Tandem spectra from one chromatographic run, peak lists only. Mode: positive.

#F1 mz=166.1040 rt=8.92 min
123.0913 3
123.1102 4
124.0361 3
124.0870 100
125.0690 8

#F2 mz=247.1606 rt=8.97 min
80.9476 5
83.0603 5
104.0386 4
123.0963 3
124.0868 100
125.0882 7
148.0856 11
204.1046 3

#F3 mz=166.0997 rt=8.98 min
83.0584 2
106.0652 2
107.0640 2
123.0820 2
124.0644 2
124.0869 55
125.0778 7
148.0872 5
149.0873 3
166.0969 100

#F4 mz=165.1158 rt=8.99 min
83.0572 10
84.0429 6
107.0603 10
108.1113 4
123.0770 3
124.0869 100
125.0844 6
139.9819 3
148.0871 20
149.0626 4
153.8367 5
165.1132 81

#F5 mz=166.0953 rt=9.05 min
107.0631 4
124.0871 75
125.0822 10
126.0827 3
150.0652 3
166.0975 100

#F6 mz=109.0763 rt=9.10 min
76.9314 13
109.0757 100

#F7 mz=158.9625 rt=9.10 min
90.9757 100
91.9821 6
99.0794 7
146.0811 4
158.9655 5

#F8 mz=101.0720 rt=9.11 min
83.0855 2
101.0695 100

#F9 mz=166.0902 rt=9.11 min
124.0861 100
125.0714 12
125.0889 7
148.0885 7

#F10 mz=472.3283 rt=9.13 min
80.9456 46
90.9757 42
138.9015 42
144.1109 36
200.8658 44
209.0079 92
215.9957 42
216.9126 48
245.0602 34
272.9138 42
284.8143 42
295.9103 82
306.0072 38
320.8601 36
336.2092 100
339.3841 44
344.9638 42
351.9624 68
357.8701 34
364.9787 34
371.1975 50
387.0569 42
405.2216 38
406.2114 48
416.9001 54
425.8557 46
469.3737 34
470.0910 42

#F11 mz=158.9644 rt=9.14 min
90.9768 100
100.0729 6
138.0716 6

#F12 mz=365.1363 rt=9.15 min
90.9769 21
133.0413 5
158.9642 35
184.1302 10
184.8894 17
191.0206 6
205.0829 6
209.0227 8
216.9196 5
226.9483 34
230.9748 10
233.9388 5
237.1067 7
240.7906 12
252.8783 13
253.8714 9
264.1623 9
270.0350 7
277.1509 7
293.1061 6
293.1351 8
295.8916 9
299.0758 8
347.1427 6
363.1497 6
363.1856 12
363.2155 14
365.1364 100

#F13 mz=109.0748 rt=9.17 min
108.0527 7
108.0783 26
108.3919 5
109.0748 100

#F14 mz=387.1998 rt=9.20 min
87.9740 5
121.1004 8
133.0854 6
144.9932 8
162.9801 6
174.0822 7
183.1008 7
184.8892 7
191.0190 7
216.9225 7
244.8123 5
251.0905 8
252.8720 6
255.1230 6
269.0718 8
295.1820 5
311.1465 9
317.0827 6
318.8632 6
319.1516 7
328.1551 9
339.2259 8
341.1973 12
342.7703 8
369.1363 5
385.2584 34
385.2958 28
387.1982 100

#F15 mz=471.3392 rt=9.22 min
106.9659 70
148.0093 52
164.9137 100
165.0127 55
200.9527 93
211.0400 45
218.1204 45
233.0037 57
245.0527 55
245.0750 50
259.9464 43
264.2651 52
270.9815 55
295.8927 50
301.1372 43
303.0742 43
326.8889 52
338.1178 43
371.2375 45
379.1887 47
400.9809 75
406.0879 45
423.1697 82
426.9001 52
468.4665 43
468.8106 50
469.2351 47
469.3148 57

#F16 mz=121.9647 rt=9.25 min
81.0432 13
83.0598 48
121.9663 100

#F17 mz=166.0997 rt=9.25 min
81.0411 2
107.0558 2
111.0903 2
124.0861 57
125.0763 6
138.0246 3
148.0880 6
149.0831 4
166.0974 100

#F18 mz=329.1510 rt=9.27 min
90.9713 100
139.0767 45
149.0590 33
158.9252 32
158.9613 93
165.1169 48
169.0912 52
173.0232 35
181.0870 48
191.9038 37
207.0985 37
212.8826 40
213.9815 28
229.0595 52
244.1225 32
250.9951 38
259.8669 40
261.1534 58
271.7908 27
281.0092 40
283.1180 58

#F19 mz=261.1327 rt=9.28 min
80.9405 8
90.9758 13
126.0231 15
133.0634 7
148.0096 8
158.9630 6
189.1143 10
191.8902 5
195.1142 7
203.1529 6
214.1550 10
217.1058 6
218.1387 10
261.1322 100

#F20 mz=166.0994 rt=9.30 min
124.0863 82
125.0882 7
148.0853 10
166.0978 100

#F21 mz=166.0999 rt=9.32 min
83.0578 4
84.0421 4
107.0601 7
107.8457 4
124.0863 93
125.0714 6
125.0868 10
148.0882 9
166.0975 100

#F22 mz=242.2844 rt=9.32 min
85.1008 7
106.9450 10
107.9637 7
163.0536 9
174.0089 7
175.9488 7
183.1403 6
184.0767 5
184.8964 5
195.9740 8
199.0668 6
214.1006 8
215.1254 7
217.1128 8
242.2825 100

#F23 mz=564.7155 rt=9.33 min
83.0851 17
90.9750 48
157.1188 16
158.9648 41
167.0317 16
175.1307 17
192.0107 17
202.8953 17
212.0409 17
212.9976 17
226.9529 73
249.0899 17
260.0108 19
262.2358 17
282.2830 38
284.8144 24
293.2039 19
299.3044 18
300.3190 34
310.3134 81
362.9209 33
430.8949 20
448.8771 20
521.6840 16
561.1644 25
561.3312 100
561.4675 17
562.3306 47

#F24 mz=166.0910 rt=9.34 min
84.0438 13
124.0860 100
125.0784 15
148.0880 7

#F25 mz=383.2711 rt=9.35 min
87.9764 8
99.0779 5
121.1001 6
139.0499 10
170.0316 7
190.0186 6
191.0123 7
193.0823 14
238.0851 8
240.8601 7
247.0594 7
254.9834 6
267.3247 7
279.1197 6
307.8642 6
315.1926 5
316.9769 5
317.2027 4
323.1504 5
339.3377 7
381.1351 7
381.1830 5
381.2190 7
381.2662 5
383.2764 100

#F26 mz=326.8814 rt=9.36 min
87.9758 9
90.9763 100
97.0390 7
105.0021 5
148.0114 8
155.9648 5
158.9651 20
159.9412 4
167.8741 5
176.9753 4
180.0413 9
185.8817 5
191.0171 5
191.9768 9
196.0416 5
203.0311 4
207.1102 8
210.9961 5
235.1239 4
243.0664 7
243.9232 7
258.8850 5
261.8736 5
279.9088 6
283.1475 9
284.1598 5
293.1304 4
325.1548 5

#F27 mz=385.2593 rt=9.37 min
80.9457 27
107.0843 10
168.0364 31
169.0428 11
172.0169 12
177.0732 11
191.0107 11
192.0399 17
201.1621 16
216.9299 33
218.9153 11
222.9158 14
223.0902 11
233.0236 11
234.0403 10
242.9456 9
257.1133 18
257.9975 9
300.0246 14
318.7678 11
320.0035 9
320.1710 9
321.3345 11
339.3448 10
341.1930 19
383.1692 11
383.2033 12
383.2805 100

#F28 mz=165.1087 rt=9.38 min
83.0611 6
107.0573 8
124.0870 100
125.0716 12
135.0468 4
147.0955 3
148.0871 10
165.1102 46

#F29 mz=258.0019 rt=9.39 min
87.9793 5
90.9758 100
92.9775 4
97.1003 5
104.0077 18
108.9885 4
120.9882 4
122.9873 4
147.0109 3
147.0869 8
148.0137 5
150.0908 5
155.9657 4
173.0604 5
188.9998 5
190.0210 4
190.9116 5
190.9671 11
191.0272 5
194.0603 6
214.0701 4
232.8678 5
233.1045 4
240.2594 7
256.2634 5

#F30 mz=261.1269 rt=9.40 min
90.9765 5
91.9854 9
126.0268 6
148.0057 7
162.0932 8
164.1092 7
172.1179 6
205.1198 7
208.9106 5
219.9927 5
234.1518 5
246.1605 5
259.1495 7
261.1295 100

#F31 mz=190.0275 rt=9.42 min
87.9757 20
104.0073 100
105.0070 24
107.0593 8
118.0644 10
121.0870 9
125.0797 9
129.0277 9
130.0230 8
137.0967 8
144.9185 5
147.0121 11
147.0531 6
148.0036 10
148.0797 8
148.9560 7
149.1124 9
151.1246 8
160.0853 7
173.0774 7
175.0758 8

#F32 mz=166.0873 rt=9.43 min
84.0432 4
84.0628 5
124.0627 3
124.0866 100
125.0676 5
125.0832 7
148.0877 13

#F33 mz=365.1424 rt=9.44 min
79.0528 9
90.9617 7
90.9775 41
129.0650 14
137.0434 7
156.9453 11
158.9649 100
162.9951 17
170.0297 7
172.0337 10
184.8903 9
195.0887 11
205.0397 10
226.9549 59
237.0605 9
298.9952 14
301.1767 9
319.9742 8
337.2301 11
347.0472 8
347.0832 11
347.1702 9
348.2041 9
355.2141 12
363.1441 21
363.1813 17
363.2134 27
363.2758 11

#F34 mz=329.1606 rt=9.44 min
90.9762 28
91.0555 10
95.0464 4
105.0024 5
123.0370 5
165.1176 5
166.1139 7
179.1452 6
182.9662 4
183.0219 6
184.8882 5
191.0110 4
191.0287 7
193.0419 5
206.0973 5
207.1207 11
211.0424 5
255.1235 6
281.0025 4
281.8956 7
283.1298 6
309.2893 5
311.1757 8
312.3319 7
323.9068 5
327.1366 5
327.3800 5
329.1570 100

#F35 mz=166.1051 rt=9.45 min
83.0585 3
123.0905 4
124.0867 100
125.0803 13
148.0882 11

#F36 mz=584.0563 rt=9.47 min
87.0416 17
90.9764 20
101.0574 18
103.0119 22
119.0087 18
137.0996 21
157.1192 18
184.8900 37
186.1213 19
195.9735 29
204.9851 19
206.1400 19
235.9618 48
238.9579 17
258.1588 18
263.9581 26
331.9428 21
369.1849 18
402.0072 27
406.9764 21
467.9247 23
494.9002 28
530.3036 19
563.3951 26
581.2817 18
581.3749 37
582.3000 34
582.3656 100

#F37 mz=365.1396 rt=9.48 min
80.9472 5
90.9758 31
104.9983 4
107.0488 7
140.0767 6
158.9644 23
159.9686 5
161.0189 5
184.8910 9
205.9550 4
213.9191 4
226.9494 19
252.8764 4
253.1902 7
275.1142 4
278.9058 4
295.1382 5
298.9640 4
305.1290 4
317.0716 4
329.1708 4
335.1642 6
346.1329 4
347.1810 4
363.1447 4
363.1722 9
363.2023 4
365.1375 100

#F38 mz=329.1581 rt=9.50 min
87.9769 5
90.9757 11
91.9834 4
97.1007 5
115.0760 6
133.1021 6
139.1466 6
140.9556 6
147.0581 5
148.0880 6
158.9657 9
162.0192 8
162.9941 6
169.0871 12
191.0267 7
197.0741 11
203.0151 5
207.1251 8
237.1091 7
241.9866 5
286.1641 7
288.2180 6
289.1468 6
295.1469 5
327.1421 7
327.1787 6
327.2733 9
329.1593 100

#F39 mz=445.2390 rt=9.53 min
102.0745 9
126.1014 8
140.0677 8
168.0476 9
173.0793 7
181.0776 7
182.0712 10
190.0166 7
195.9681 12
210.0257 8
226.9484 8
275.9773 7
277.1193 8
293.0450 10
300.9657 7
310.9130 7
315.1006 8
331.9474 12
341.1890 11
381.2264 7
384.1899 7
399.2316 9
404.2837 7
443.2175 21
443.2586 11
443.3340 78
443.4494 9
445.2388 100

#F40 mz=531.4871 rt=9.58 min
90.9754 5
124.0906 5
158.9650 10
170.9624 4
190.9039 4
198.0867 3
215.9993 5
226.9497 19
235.9635 4
238.1595 3
246.2247 4
257.1140 5
263.9615 5
276.9277 5
295.9007 6
326.8857 5
362.9322 6
365.0106 4
383.0573 5
389.1958 4
394.8562 4
414.9666 6
416.9095 4
437.9400 4
448.0139 4
529.3159 10
529.4640 5
531.4868 100

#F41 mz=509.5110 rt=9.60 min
90.9775 9
97.0981 10
177.1198 9
184.8883 8
190.0074 9
193.0550 12
218.9221 8
226.9513 24
243.8020 11
243.9393 9
253.2669 11
254.2491 100
255.2422 11
272.2765 11
281.3094 11
282.1685 10
282.2767 60
283.1804 9
299.3120 30
310.3144 11
321.1111 10
323.2360 10
326.1682 9
366.8800 9
381.3332 9
506.3593 16
507.3353 10
509.5081 75

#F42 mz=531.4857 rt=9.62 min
90.9764 10
148.0101 2
158.9633 6
164.0000 2
184.8967 2
195.9626 4
226.9495 20
227.9536 2
241.0352 2
257.7499 2
294.9427 2
295.1568 2
305.9172 2
308.1673 2
320.9416 2
331.8894 2
331.9456 3
352.8080 2
357.8759 3
387.0001 2
408.9384 2
436.9114 2
465.2212 2
473.3166 2
528.2940 2
529.2610 2
529.4135 3
531.4868 100

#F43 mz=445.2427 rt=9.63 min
123.0404 5
177.0866 7
184.0513 6
184.8779 8
190.0166 5
195.9713 24
197.0889 10
203.1043 6
213.9821 5
226.9516 12
227.9557 6
233.0283 6
263.9538 10
290.0464 6
310.9836 6
313.0533 9
331.9049 8
331.9454 12
334.3926 6
341.1928 6
376.9356 6
386.7425 7
389.2000 6
443.1845 8
443.2489 15
443.2859 12
443.3363 67
445.2377 100

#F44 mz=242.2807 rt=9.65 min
90.9615 71
107.9664 100
113.1281 79
133.9677 50
144.9362 53
146.0678 85
148.0850 50
172.9822 47
173.9863 82
184.8896 59
195.0757 53
195.9699 68
202.1181 100

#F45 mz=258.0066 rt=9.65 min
87.9762 21
90.9755 100
104.0064 11
105.0040 6
108.0470 7
120.9728 4
122.0175 6
136.0833 4
147.0078 7
148.0104 4
155.9618 5
174.0991 5
177.1462 6
180.1384 5
190.0216 8
190.9741 6
191.0206 11
191.0780 6
212.1196 5
213.0708 5
214.0704 4
215.0584 6
216.1207 4
218.1105 6
239.1602 5
256.1833 6

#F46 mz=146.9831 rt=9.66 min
80.9468 4
121.9659 6
123.9642 100
133.9599 14
146.9814 15

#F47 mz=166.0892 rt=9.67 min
83.0422 4
83.0580 3
84.0413 6
85.0454 4
107.0598 7
123.0849 3
124.0511 6
124.0865 100
125.0763 21
126.0670 3
148.0874 12
149.0842 7
149.1849 4
151.0088 5

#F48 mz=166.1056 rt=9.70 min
84.0447 5
107.0593 3
124.0870 100
125.0828 7
148.0857 13

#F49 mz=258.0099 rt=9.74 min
87.9766 9
90.9762 100
91.9748 6
93.0726 6
120.9896 14
129.0491 5
147.0141 20
148.0039 9
155.9681 10
163.1201 8
172.9914 14
176.0927 6
189.0129 13
190.0250 7
190.9001 8
211.1262 7
217.1324 5
256.2603 20

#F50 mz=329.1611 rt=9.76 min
90.9755 24
98.9820 5
104.9978 4
121.0648 4
123.0435 8
137.0523 11
149.0335 4
149.0643 4
153.0917 6
158.9601 13
159.9755 5
176.0800 5
195.9729 5
196.0553 7
197.0807 5
207.1249 12
208.1320 8
208.9016 5
210.1146 7
212.9796 4
228.1083 5
237.1023 5
284.8165 4
289.0152 9
293.9983 4
297.1339 5
312.3265 4
329.1567 100

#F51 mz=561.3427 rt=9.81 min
147.0073 17
172.0938 11
181.0848 14
222.9375 9
223.9521 9
226.9536 41
231.0836 9
234.1252 14
253.9326 15
254.0638 9
264.2701 26
265.2427 9
287.0863 8
295.9024 12
305.1432 9
319.9275 10
322.0356 8
326.8737 24
358.9762 12
362.9072 9
422.9718 12
454.0782 16
515.3243 26
515.8770 9
516.3347 25
559.3824 100
559.4436 21
559.5186 84

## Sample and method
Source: Homo sapiens
Mass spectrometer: impact
Preparation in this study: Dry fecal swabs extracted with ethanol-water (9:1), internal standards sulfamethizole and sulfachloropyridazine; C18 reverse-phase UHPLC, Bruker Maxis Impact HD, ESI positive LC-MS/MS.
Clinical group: healthy
Method: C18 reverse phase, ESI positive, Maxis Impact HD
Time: day 0
Material: feces
Extract: ethanol-water (9:1)
Data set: Malawi Legume Study
Keywords: Stool, metabolomics
